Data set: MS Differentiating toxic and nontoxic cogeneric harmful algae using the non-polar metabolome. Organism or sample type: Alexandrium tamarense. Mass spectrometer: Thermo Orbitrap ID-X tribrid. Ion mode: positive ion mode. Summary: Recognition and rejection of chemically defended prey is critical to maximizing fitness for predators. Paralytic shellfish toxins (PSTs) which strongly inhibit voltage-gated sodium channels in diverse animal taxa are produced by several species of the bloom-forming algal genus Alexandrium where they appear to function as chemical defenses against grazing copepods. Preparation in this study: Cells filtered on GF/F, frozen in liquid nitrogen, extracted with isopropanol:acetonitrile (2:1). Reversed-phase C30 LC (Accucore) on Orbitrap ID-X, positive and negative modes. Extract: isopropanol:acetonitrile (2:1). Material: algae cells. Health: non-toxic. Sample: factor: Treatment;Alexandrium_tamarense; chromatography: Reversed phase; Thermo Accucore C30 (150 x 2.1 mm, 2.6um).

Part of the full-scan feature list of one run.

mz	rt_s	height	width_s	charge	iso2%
1056.786	314	8.8e5	4	1	26
1014.739	314	6.5e5	4	1	22
1070.802	314	5.8e5	4	1	28
638.656	314	1.8e6	4	1	10
582.593	314	1.2e6	3	1	8
986.708	314	8.4e5	5	1	21
624.640	315	2.2e6	4	1	10
1068.669	315	1.2e6	4	1	27
800.604	315	2.5e6	2	1	13
573.488	315	2.1e6	2	1	12
928.664	315	8.3e5	4	1	22
794.591	315	7.8e5	5	1	-
681.468	315	6.0e5	4	1	-
814.619	315	4.5e5	3	1	-
590.514	315	4.5e5	5	1	-
562.483	315	4.3e5	5	1	-
772.572	315	3.2e5	3	1	-
636.556	316	2.8e6	4	1	7
629.454	316	6.5e5	4	1	-
335.258	316	6.5e5	4	1	-
652.532	316	5.5e5	3	1	-
289.216	316	4.1e5	6	1	-
633.557	316	3.9e5	6	1	-
1199.016	316	3.7e5	3	1	-
591.498	316	2.9e6	4	1	9
313.274	316	5.9e5	4	1	-
1000.647	316	3.6e5	7	-	-
977.600	316	3.4e5	4	1	-
949.569	316	3.2e5	7	1	-
1815.212	317	6.3e5	4	1	97
522.597	317	6.0e5	4	-	-
983.630	317	4.1e5	8	-	-
1500.029	318	2.0e6	4	1	71
1545.087	318	1.2e6	4	1	81
1482.018	318	8.3e5	3	1	56
1587.133	318	4.3e5	4	1	87
792.575	318	1.2e6	6	1	14
1905.173	318	5.2e5	6	1	-
799.605	318	3.5e5	4	-	-
954.595	319	1.4e6	6	1	19
659.572	319	7.8e5	5	1	-
1142.823	319	7.0e5	6	1	31
888.572	319	4.8e5	6	1	-
1013.659	319	4.0e5	7	1	-
173.449	319	3.9e5	8	-	-
1817.059	319	3.8e5	4	-	-
1246.872	319	3.5e5	3	1	51
523.601	319	3.5e5	5	-	-
1920.190	319	3.5e5	4	1	-
1055.656	319	3.3e5	5	1	-
982.627	319	5.1e5	8	-	-
894.528	320	1.2e6	4	1	10
1840.049	320	1.2e6	4	1	-
1727.121	320	1.9e6	4	1	80
634.541	320	1.8e6	5	1	10
1088.833	320	7.4e5	4	1	-
887.569	320	6.1e5	7	-	-
999.507	321	3.4e5	6	1	-
1637.177	321	3.2e5	4	1	-
1572.026	322	1.8e6	3	1	81
998.648	322	1.7e6	3	-	-
1012.664	322	8.3e5	3	-	-
1595.102	322	7.2e5	3	1	88
840.573	322	6.1e5	6	1	-
760.588	322	2.1e6	4	1	20
564.535	322	1.2e6	5	1	9
1376.882	322	5.5e5	4	1	48
1532.034	322	5.1e5	3	1	69
1550.043	322	4.6e5	4	1	89
526.519	323	1.7e6	4	1	6
714.521	323	1.1e6	4	1	15
590.514	323	4.2e5	4	1	-
970.566	323	3.7e5	6	1	-
800.617	323	3.2e5	4	-	-
756.635	324	2.0e6	6	1	14
679.470	324	9.1e5	7	1	-
731.484	324	4.8e5	8	1	-
924.692	324	3.3e5	6	1	-
685.551	324	6.9e5	4	1	-
311.237	324	4.3e5	5	-	-
623.503	325	2.3e6	4	1	7
1299.047	325	1.1e6	4	1	49
1028.657	325	7.5e5	3	-	-
921.538	325	7.0e5	6	-	-
385.274	325	4.9e5	7	-	-
1566.039	325	2.0e6	4	1	70
1611.097	325	5.8e5	3	1	82
881.542	325	5.4e5	4	1	53
1653.144	325	4.0e5	4	1	96
1588.021	326	9.9e5	4	1	103
742.635	326	4.7e5	5	1	-
1015.638	326	4.6e5	5	1	-
948.671	326	3.3e5	9	1	-
947.514	326	2.3e6	4	1	15
1850.057	326	1.4e6	4	1	-
939.548	326	1.3e6	8	1	19
632.525	326	1.1e6	4	1	-
970.590	326	5.4e5	5	1	28
173.448	326	4.9e5	5	-	-
702.548	326	4.1e5	7	-	-
728.619	326	3.5e5	6	1	-
868.535	327	1.5e6	3	1	29
779.565	327	1.4e6	4	1	10
693.614	327	9.5e5	4	1	-
923.517	327	6.9e5	6	-	-
649.519	327	4.0e5	5	1	-
923.553	327	1.6e6	4	1	-
667.530	327	7.1e5	4	1	-
339.289	327	5.6e5	4	-	-
1056.627	327	3.4e5	6	1	-
452.483	328	2.9e6	6	1	7
1330.018	328	1.3e6	4	1	49
1024.674	328	4.3e5	4	1	-
945.535	328	3.6e5	4	-	-
1356.034	329	5.1e5	3	1	47
946.538	329	3.6e5	4	1	-
712.588	329	3.2e6	5	1	14
719.630	329	2.0e6	4	1	12
705.486	329	3.1e5	6	1	-
956.755	330	4.8e5	5	1	27
886.677	330	4.5e5	5	1	-
539.587	330	4.4e5	8	1	-
889.511	330	4.7e5	6	1	-
970.771	330	3.3e5	5	1	-
1082.802	330	3.2e5	6	1	42
838.634	331	2.0e6	4	1	22
815.559	331	2.3e6	5	1	18
615.438	331	2.0e6	4	1	10
638.514	331	1.6e6	4	1	8
478.389	332	1.8e6	11	1	-
851.568	332	7.0e5	5	1	18
750.559	332	4.8e5	18	-	-
478.498	333	5.0e5	6	1	8
764.574	333	3.6e5	22	-	-
393.298	334	3.7e5	8	-	-
818.591	335	9.4e5	8	-	-
437.345	335	5.2e5	11	-	-
413.266	336	9.2e5	9	1	4
416.373	336	6.0e5	10	1	-
563.465	337	2.7e6	4	1	6
1103.940	337	2.2e6	3	1	30
631.452	337	3.5e5	4	1	-
892.535	337	4.5e5	6	-	-
558.509	338	1.2e6	3	1	-
523.472	338	4.3e5	4	1	-
1043.966	338	3.5e5	3	1	-
483.516	339	6.1e5	3	-	-
1471.155	339	5.5e5	4	1	45
1129.955	339	1.0e6	5	1	33
998.666	340	8.5e5	6	1	-
1816.387	340	5.9e5	3	1	70
549.488	340	5.0e5	5	-	-
893.538	340	3.4e5	6	-	-
584.525	340	3.2e6	5	1	6
1497.170	340	8.5e5	3	1	48
1094.729	340	5.6e5	4	1	-
1326.866	340	5.4e5	4	1	35
871.787	341	4.8e5	7	1	-
525.547	341	3.8e5	7	1	-
589.480	341	2.6e6	6	1	9
1155.971	341	1.9e6	4	1	30
962.011	341	8.7e5	6	1	27
503.491	341	6.8e5	7	1	-
1042.791	341	3.8e5	3	1	-
526.567	342	1.5e6	7	1	-
832.607	342	9.7e5	4	1	21
925.568	342	5.7e5	4	1	-
800.604	342	5.4e5	9	-	-
173.449	342	5.0e5	6	-	-
1069.982	342	4.7e5	4	1	24
673.588	342	4.4e5	5	1	-
695.570	342	3.9e5	4	1	-
715.527	342	1.3e6	4	1	-
594.630	342	9.5e5	4	1	17
738.603	342	6.9e5	4	1	-
554.598	342	3.8e5	6	-	-
507.525	343	2.1e6	4	1	-
608.645	343	6.7e5	4	1	-
921.537	343	6.6e5	4	1	17
988.724	343	1.2e6	4	1	27
634.541	343	1.0e6	6	1	-
1072.817	343	8.6e5	4	1	24
665.512	343	8.1e5	4	1	16
665.533	343	4.6e5	3	1	-
639.496	343	3.9e5	4	1	-
993.679	343	3.5e5	3	1	-
688.588	343	3.2e5	5	1	-
755.591	344	2.4e6	3	1	10
778.667	344	1.7e6	4	1	14
1420.049	344	1.6e6	4	1	49
1058.802	344	1.4e6	4	1	29
820.714	344	1.1e6	5	1	15
936.622	344	1.0e6	4	1	-
1016.755	344	7.2e5	4	1	28
1847.238	344	5.7e5	4	1	107
1507.155	344	5.3e5	3	1	54
950.637	344	5.2e5	5	1	-
834.730	345	7.5e5	4	1	-
983.585	345	3.1e5	4	1	-
1043.670	346	5.7e5	6	-	-
